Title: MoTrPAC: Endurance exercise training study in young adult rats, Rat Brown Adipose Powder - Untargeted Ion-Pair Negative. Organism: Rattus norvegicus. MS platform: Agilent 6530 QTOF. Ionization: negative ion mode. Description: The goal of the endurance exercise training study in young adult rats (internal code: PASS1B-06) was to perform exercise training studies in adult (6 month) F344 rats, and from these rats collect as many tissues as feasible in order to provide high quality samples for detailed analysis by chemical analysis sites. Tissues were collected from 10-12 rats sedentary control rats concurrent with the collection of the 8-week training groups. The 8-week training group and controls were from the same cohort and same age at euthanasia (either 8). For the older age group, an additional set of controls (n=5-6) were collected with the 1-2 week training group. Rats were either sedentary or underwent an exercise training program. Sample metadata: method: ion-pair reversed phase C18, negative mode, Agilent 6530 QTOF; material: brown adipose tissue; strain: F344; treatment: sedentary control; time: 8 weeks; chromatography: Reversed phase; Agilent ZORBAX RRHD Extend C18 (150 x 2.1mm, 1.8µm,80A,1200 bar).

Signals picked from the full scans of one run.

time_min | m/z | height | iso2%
13.60 | 777.041 | 6.2e3 | -
13.60 | 761.042 | 6.1e3 | -
13.60 | 797.049 | 5.7e3 | -
13.60 | 513.008 | 4.9e3 | -
13.60 | 742.044 | 4.4e3 | -
13.60 | 684.038 | 4.3e3 | -
13.60 | 678.034 | 4.0e3 | -
13.60 | 794.056 | 3.0e3 | -
13.60 | 873.054 | 3.0e3 | -
13.60 | 862.069 | 2.6e3 | -
13.60 | 471.003 | 2.5e3 | -
13.60 | 864.066 | 2.3e3 | -
13.62 | 763.040 | 6.2e3 | -
13.62 | 738.045 | 4.8e3 | -
13.62 | 732.044 | 3.9e3 | -
13.62 | 157.123 | 3.5e3 | -
13.62 | 812.048 | 3.2e3 | -
13.62 | 834.056 | 3.1e3 | -
13.64 | 445.199 | 7.6e3 | -
13.64 | 773.043 | 6.7e3 | -
13.64 | 571.013 | 4.8e3 | -
13.64 | 768.052 | 4.1e3 | -
13.64 | 786.054 | 3.6e3 | -
13.64 | 499.010 | 3.5e3 | -
13.64 | 736.049 | 3.4e3 | -
13.64 | 810.052 | 3.1e3 | -
13.64 | 820.055 | 3.0e3 | -
13.64 | 664.354 | 2.4e3 | -
13.65 | 733.038 | 7.6e3 | -
13.65 | 675.034 | 7.5e3 | -
13.65 | 473.267 | 6.0e3 | -
13.65 | 754.051 | 4.6e3 | -
13.65 | 664.033 | 4.4e3 | -
13.65 | 694.040 | 4.3e3 | -
13.65 | 696.036 | 4.3e3 | -
13.65 | 756.047 | 3.9e3 | -
13.65 | 772.050 | 3.9e3 | -
13.65 | 822.057 | 3.2e3 | -
13.65 | 610.028 | 3.0e3 | -
13.65 | 848.063 | 2.7e3 | -
13.65 | 876.074 | 2.4e3 | -
13.67 | 1081.718 | 9.8e3 | -
13.67 | 745.035 | 7.5e3 | 91
13.67 | 541.006 | 4.5e3 | -
13.67 | 688.040 | 4.3e3 | -
13.67 | 630.031 | 4.2e3 | -
13.67 | 826.043 | 3.7e3 | -
13.67 | 700.036 | 3.6e3 | -
13.67 | 804.055 | 3.4e3 | -
13.67 | 430.292 | 3.2e3 | -
13.67 | 854.057 | 3.1e3 | -
13.67 | 782.051 | 3.1e3 | -
13.67 | 828.054 | 3.0e3 | -
13.69 | 362.159 | 9.7e3 | -
13.69 | 713.032 | 6.8e3 | -
13.69 | 359.184 | 5.7e3 | -
13.69 | 599.015 | 5.5e3 | -
13.69 | 595.019 | 5.0e3 | -
13.69 | 635.021 | 4.9e3 | -
13.69 | 561.014 | 4.8e3 | -
13.69 | 764.047 | 4.0e3 | -
13.69 | 459.091 | 3.5e3 | -
13.69 | 842.060 | 2.7e3 | -
13.69 | 592.021 | 2.4e3 | -
13.70 | 996.741 | 1.2e4 | -
13.70 | 1166.695 | 8.3e3 | -
13.70 | 708.041 | 4.8e3 | -
13.70 | 762.045 | 3.8e3 | -
13.70 | 808.055 | 3.6e3 | -
13.70 | 634.022 | 3.5e3 | -
13.70 | 840.059 | 3.1e3 | -
13.70 | 844.061 | 2.7e3 | -
13.70 | 620.033 | 2.7e3 | -
13.70 | 870.063 | 2.3e3 | -
13.70 | 878.074 | 2.3e3 | -
13.70 | 574.011 | 2.3e3 | -
13.72 | 617.015 | 5.2e3 | -
13.72 | 726.043 | 4.1e3 | -
13.72 | 802.058 | 3.2e3 | -
13.72 | 493.000 | 3.1e3 | -
13.72 | 838.060 | 2.9e3 | -
13.72 | 852.061 | 2.5e3 | -
13.74 | 724.044 | 4.2e3 | -
13.74 | 652.026 | 4.1e3 | -
13.74 | 776.049 | 3.9e3 | -
13.74 | 774.055 | 3.5e3 | -
13.74 | 559.009 | 3.4e3 | -
13.74 | 794.048 | 3.2e3 | -
13.74 | 806.057 | 3.1e3 | -
13.74 | 836.058 | 2.8e3 | -
13.75 | 537.343 | 1.1e4 | -
13.75 | 868.064 | 6.1e3 | -
13.75 | 790.053 | 3.8e3 | -
13.75 | 784.057 | 3.7e3 | -
13.75 | 792.052 | 3.6e3 | -
13.75 | 549.007 | 3.5e3 | -
13.75 | 503.001 | 2.7e3 | -
13.75 | 62.989 | 2.7e3 | -
13.75 | 626.028 | 2.5e3 | -
13.77 | 838.542 | 1.0e4 | -
13.77 | 796.496 | 5.7e3 | -
13.77 | 621.361 | 4.2e3 | -
13.77 | 680.032 | 3.8e3 | -
13.77 | 575.013 | 3.8e3 | -
13.77 | 798.052 | 3.5e3 | -
13.77 | 752.056 | 3.3e3 | -
13.77 | 796.046 | 2.7e3 | -
13.77 | 316.153 | 2.5e3 | -
13.77 | 445.303 | 2.5e3 | -
13.77 | 580.392 | 2.4e3 | -
13.77 | 489.001 | 2.3e3 | -
13.79 | 515.314 | 6.7e3 | -
13.79 | 525.343 | 6.6e3 | -
13.79 | 141.017 | 5.9e3 | -
13.79 | 782.480 | 5.2e3 | -
13.79 | 750.052 | 3.7e3 | -
13.79 | 780.051 | 3.5e3 | -
13.79 | 712.412 | 2.8e3 | -
13.79 | 352.245 | 2.5e3 | -
13.80 | 603.010 | 5.3e3 | -
13.80 | 661.021 | 4.6e3 | -
13.80 | 615.014 | 4.4e3 | -
13.80 | 703.028 | 4.4e3 | -
13.80 | 565.009 | 3.3e3 | -
13.80 | 547.009 | 3.3e3 | -
13.80 | 816.058 | 2.9e3 | -
13.80 | 843.051 | 2.7e3 | -
13.82 | 231.944 | 8.6e3 | -
13.82 | 323.186 | 5.8e3 | -
13.82 | 595.008 | 3.3e3 | -
13.82 | 788.048 | 3.2e3 | -
13.82 | 782.049 | 3.0e3 | -
13.82 | 614.018 | 3.0e3 | -
13.82 | 620.020 | 2.9e3 | -
13.82 | 824.060 | 2.7e3 | -
13.82 | 495.003 | 2.3e3 | -
13.84 | 964.268 | 6.4e3 | -
13.85 | 988.268 | 4.8e3 | -
13.87 | 496.305 | 7.2e3 | -
13.87 | 514.360 | 4.3e3 | -
13.87 | 583.006 | 3.8e3 | -
13.87 | 632.017 | 3.6e3 | -
13.87 | 735.044 | 3.0e3 | -
13.89 | 287.121 | 1.2e4 | -
13.89 | 641.014 | 3.7e3 | -
13.89 | 774.045 | 2.7e3 | -
13.89 | 628.026 | 2.3e3 | -
13.90 | 796.056 | 2.3e3 | -
13.90 | 809.042 | 2.3e3 | -
13.92 | 475.284 | 7.7e3 | -
13.92 | 426.260 | 4.7e3 | -
13.92 | 1123.001 | 3.7e3 | -
13.92 | 559.004 | 2.6e3 | -
13.92 | 762.044 | 2.4e3 | -
13.92 | 552.999 | 2.4e3 | -
13.92 | 911.003 | 2.3e3 | -
13.97 | 473.220 | 4.8e3 | -
13.97 | 498.291 | 4.5e3 | -
13.97 | 472.257 | 4.0e3 | -
13.97 | 468.264 | 3.9e3 | -
13.97 | 1083.042 | 2.6e3 | -
13.97 | 1149.052 | 2.4e3 | -
13.97 | 1085.054 | 2.3e3 | -
13.99 | 725.002 | 2.3e3 | -
14.00 | 1166.693 | 9.0e3 | -
14.00 | 1038.020 | 4.6e3 | -
14.00 | 391.289 | 3.3e3 | -
14.00 | 1117.047 | 3.2e3 | -
14.00 | 1195.063 | 2.9e3 | -
14.00 | 1189.055 | 2.8e3 | -
14.00 | 1179.062 | 2.6e3 | -
14.00 | 1131.051 | 2.6e3 | -
14.00 | 1063.042 | 2.6e3 | -
14.00 | 1071.048 | 2.5e3 | -
14.00 | 1177.058 | 2.5e3 | -
14.00 | 1193.059 | 2.5e3 | -
14.00 | 1067.047 | 2.5e3 | -
14.00 | 1027.041 | 2.4e3 | -
14.00 | 1055.049 | 2.3e3 | -
14.04 | 472.241 | 3.6e3 | -
14.04 | 249.144 | 2.5e3 | -
14.04 | 1039.191 | 2.4e3 | -
14.04 | 954.211 | 2.3e3 | -
14.07 | 1171.018 | 2.9e3 | -
14.07 | 402.282 | 2.8e3 | -
14.07 | 1065.005 | 2.7e3 | -
14.07 | 1055.006 | 2.6e3 | -
14.07 | 1047.009 | 2.4e3 | -
14.09 | 1166.644 | 9.4e3 | -
14.09 | 231.933 | 8.1e3 | -
14.09 | 1181.005 | 4.1e3 | -
14.09 | 1189.013 | 3.4e3 | -
14.09 | 473.197 | 3.2e3 | -
14.10 | 1140.997 | 4.1e3 | -
14.10 | 115.916 | 3.4e3 | -
14.10 | 990.235 | 2.8e3 | -
14.12 | 1179.010 | 4.1e3 | -
14.12 | 1074.998 | 3.7e3 | -
14.12 | 1124.996 | 3.5e3 | -
14.12 | 1094.997 | 3.3e3 | -
14.12 | 1145.014 | 3.1e3 | -
14.12 | 225.916 | 2.7e3 | -
14.12 | 992.994 | 2.6e3 | -
14.12 | 1031.007 | 2.3e3 | -
14.14 | 1121.000 | 3.7e3 | -
14.14 | 1078.994 | 3.5e3 | -
14.14 | 1022.995 | 2.9e3 | -
14.14 | 978.990 | 2.8e3 | -
14.15 | 316.907 | 8.7e3 | -
14.15 | 1104.997 | 3.7e3 | -
14.15 | 1066.994 | 3.6e3 | -
14.15 | 1129.013 | 3.4e3 | -
14.15 | 1171.000 | 3.4e3 | -
14.15 | 1000.997 | 2.9e3 | -
14.15 | 811.974 | 2.9e3 | -
14.15 | 958.993 | 2.6e3 | -
14.15 | 1092.017 | 2.5e3 | -
14.15 | 988.990 | 2.3e3 | -
14.17 | 471.243 | 7.6e3 | -
14.17 | 952.997 | 6.2e3 | -
14.17 | 1018.995 | 2.5e3 | -
14.17 | 966.993 | 2.4e3 | -
14.17 | 972.984 | 2.3e3 | -
14.19 | 868.022 | 5.1e3 | -
14.19 | 1054.993 | 4.2e3 | -
14.19 | 1175.002 | 3.9e3 | -
14.19 | 1080.991 | 3.8e3 | -
14.19 | 1178.999 | 3.8e3 | -
14.19 | 1068.997 | 3.7e3 | -
14.19 | 295.123 | 3.4e3 | -
14.19 | 1046.993 | 3.2e3 | -
14.19 | 1050.996 | 3.1e3 | -
14.19 | 986.992 | 2.6e3 | -
14.19 | 1038.231 | 2.3e3 | -
14.20 | 1016.252 | 5.2e3 | 30
14.20 | 484.256 | 5.1e3 | -
14.20 | 1167.002 | 4.1e3 | -
14.20 | 1136.991 | 4.0e3 | -
14.20 | 1128.999 | 3.9e3 | -
14.20 | 1070.995 | 3.8e3 | -
14.20 | 1100.996 | 3.7e3 | -
14.20 | 1140.011 | 3.7e3 | -
14.20 | 1056.996 | 3.4e3 | -
14.20 | 1062.999 | 3.2e3 | -
14.22 | 283.124 | 7.4e3 | -
14.22 | 694.927 | 4.6e3 | -
14.22 | 1185.000 | 4.5e3 | -
14.22 | 553.277 | 4.2e3 | -
14.22 | 1189.001 | 4.2e3 | -
14.22 | 1154.996 | 4.1e3 | -
14.22 | 1064.990 | 4.1e3 | -
14.22 | 1110.998 | 3.9e3 | -
14.22 | 1142.999 | 3.9e3 | -
14.22 | 1092.997 | 3.4e3 | -
14.22 | 586.252 | 3.4e3 | -
14.22 | 1034.999 | 3.2e3 | -
14.22 | 994.990 | 3.0e3 | -
14.22 | 944.002 | 2.6e3 | -
14.22 | 914.985 | 2.5e3 | -
14.22 | 395.132 | 2.4e3 | -
14.22 | 956.003 | 2.4e3 | -
14.22 | 960.989 | 2.4e3 | -
14.22 | 946.991 | 2.3e3 | -
14.24 | 1157.001 | 3.9e3 | -
14.24 | 1148.999 | 3.8e3 | -
14.24 | 1072.997 | 3.6e3 | -
14.24 | 1114.996 | 3.5e3 | -
14.24 | 1086.996 | 3.4e3 | 109
14.24 | 1048.004 | 3.3e3 | -
14.24 | 1030.993 | 3.3e3 | 99
14.24 | 1026.995 | 3.3e3 | -
14.24 | 1053.000 | 3.1e3 | -
14.24 | 998.988 | 2.9e3 | -
14.24 | 968.986 | 2.5e3 | -
14.25 | 1081.668 | 1.1e4 | -
14.25 | 1037.987 | 6.0e3 | -
14.25 | 1151.000 | 4.1e3 | -
14.25 | 1135.002 | 4.0e3 | -
14.25 | 1165.000 | 3.9e3 | -
14.25 | 1163.000 | 3.9e3 | -
14.25 | 1117.000 | 3.9e3 | -
14.25 | 1152.998 | 3.9e3 | -
14.25 | 1118.998 | 3.9e3 | -
14.25 | 1159.000 | 3.9e3 | -
14.25 | 1173.001 | 3.8e3 | -
14.25 | 1197.003 | 3.7e3 | -
14.25 | 1042.992 | 3.6e3 | -
14.25 | 1139.003 | 3.6e3 | -
14.25 | 1103.000 | 3.5e3 | -
14.25 | 1024.995 | 3.3e3 | -
14.25 | 1010.992 | 3.1e3 | -
14.25 | 1076.011 | 3.0e3 | -
14.25 | 415.334 | 2.9e3 | -
14.25 | 542.294 | 2.7e3 | -
14.25 | 976.986 | 2.7e3 | -
14.25 | 970.986 | 2.7e3 | -
14.25 | 944.987 | 2.4e3 | -
14.27 | 1195.003 | 3.9e3 | -
14.27 | 1169.000 | 3.8e3 | -
14.27 | 1132.996 | 3.8e3 | -
14.27 | 1108.996 | 3.8e3 | -
14.27 | 1068.005 | 3.8e3 | -
14.27 | 1112.998 | 3.8e3 | -
14.27 | 1126.998 | 3.7e3 | -
14.27 | 1004.993 | 3.6e3 | -
14.27 | 1036.003 | 3.6e3 | -
14.27 | 1098.999 | 3.6e3 | -
14.27 | 1184.012 | 3.6e3 | -
14.27 | 1096.995 | 3.5e3 | -
14.27 | 1144.998 | 3.5e3 | -
14.27 | 1056.004 | 3.5e3 | -
14.27 | 1062.991 | 3.5e3 | -
14.27 | 1052.990 | 3.4e3 | -
14.27 | 1016.993 | 3.4e3 | -
14.27 | 990.987 | 3.1e3 | 84
14.27 | 954.000 | 3.1e3 | -
14.27 | 974.991 | 2.9e3 | -
14.27 | 1006.989 | 2.9e3 | -
14.27 | 962.000 | 2.7e3 | -
14.27 | 938.981 | 2.7e3 | -
14.27 | 512.286 | 2.6e3 | -
14.27 | 964.987 | 2.5e3 | -
14.29 | 434.267 | 8.1e3 | -
14.29 | 572.287 | 7.7e3 | -
14.29 | 992.254 | 6.0e3 | -
14.29 | 1062.007 | 4.0e3 | -
14.29 | 1082.008 | 3.9e3 | -
14.29 | 1161.003 | 3.8e3 | -
14.29 | 1082.995 | 3.7e3 | 92
14.29 | 143.985 | 3.7e3 | -
14.29 | 1191.003 | 3.7e3 | 100
14.29 | 1187.001 | 3.6e3 | -
14.29 | 141.012 | 3.5e3 | -
14.29 | 1090.007 | 3.5e3 | -
14.29 | 1096.008 | 3.3e3 | -
14.29 | 1014.994 | 3.1e3 | -
14.29 | 918.986 | 2.7e3 | -
14.29 | 966.991 | 2.5e3 | -
14.29 | 948.989 | 2.4e3 | -
14.30 | 1150.012 | 3.9e3 | -
14.30 | 1126.011 | 3.6e3 | -
14.30 | 1076.993 | 3.6e3 | -
14.30 | 1180.011 | 3.6e3 | -
14.30 | 1102.006 | 3.5e3 | -
14.30 | 1088.008 | 3.5e3 | -
14.30 | 977.995 | 3.5e3 | -
14.30 | 1048.995 | 3.4e3 | -
14.30 | 1105.004 | 3.4e3 | 109
14.30 | 1002.002 | 3.3e3 | 104
14.30 | 1008.001 | 3.3e3 | -
14.30 | 1059.998 | 3.3e3 | -
14.30 | 996.995 | 3.0e3 | -
14.30 | 984.985 | 2.9e3 | -
14.30 | 352.231 | 2.7e3 | -
14.30 | 973.999 | 2.5e3 | -
14.32 | 1122.971 | 6.2e3 | -
14.32 | 280.148 | 5.5e3 | -
14.32 | 1146.998 | 4.2e3 | -
14.32 | 1094.008 | 3.8e3 | -
14.32 | 1130.999 | 3.6e3 | -
14.32 | 1040.000 | 3.5e3 | 99
14.32 | 1034.002 | 3.2e3 | -
14.32 | 1018.993 | 3.2e3 | 100
14.32 | 1055.004 | 3.1e3 | -
14.32 | 1036.996 | 2.9e3 | -
14.32 | 1000.986 | 2.8e3 | -
14.32 | 943.993 | 2.7e3 | -
14.32 | 910.970 | 2.6e3 | -
14.32 | 959.997 | 2.5e3 | -
14.34 | 266.201 | 7.7e3 | -
14.34 | 1098.006 | 3.9e3 | -
14.34 | 1080.007 | 3.8e3 | -
14.34 | 1154.010 | 3.7e3 | -
14.34 | 1030.002 | 3.7e3 | -
14.34 | 1196.012 | 3.6e3 | -
14.34 | 1112.009 | 3.6e3 | -
14.34 | 1044.004 | 3.5e3 | -
14.34 | 1028.993 | 3.4e3 | -
14.34 | 1108.008 | 3.4e3 | -
14.34 | 329.194 | 3.1e3 | -
14.34 | 1012.001 | 3.1e3 | -
14.34 | 527.293 | 3.1e3 | -
14.34 | 456.289 | 2.8e3 | -
14.34 | 923.996 | 2.3e3 | -
14.35 | 972.233 | 4.7e3 | -
14.35 | 1118.011 | 3.8e3 | -
14.35 | 1116.006 | 3.7e3 | -
14.35 | 1100.008 | 3.6e3 | -
14.35 | 1146.010 | 3.5e3 | -
14.35 | 1122.009 | 3.5e3 | -
14.35 | 1156.011 | 3.5e3 | -
14.35 | 1182.012 | 3.5e3 | -
14.35 | 1044.991 | 3.4e3 | -
14.35 | 1074.004 | 3.4e3 | -
14.35 | 1176.011 | 3.3e3 | -
14.35 | 573.289 | 3.3e3 | -
14.35 | 1120.008 | 3.3e3 | -
14.35 | 1013.999 | 3.1e3 | -
14.35 | 963.994 | 2.6e3 | -
14.35 | 919.991 | 2.6e3 | -
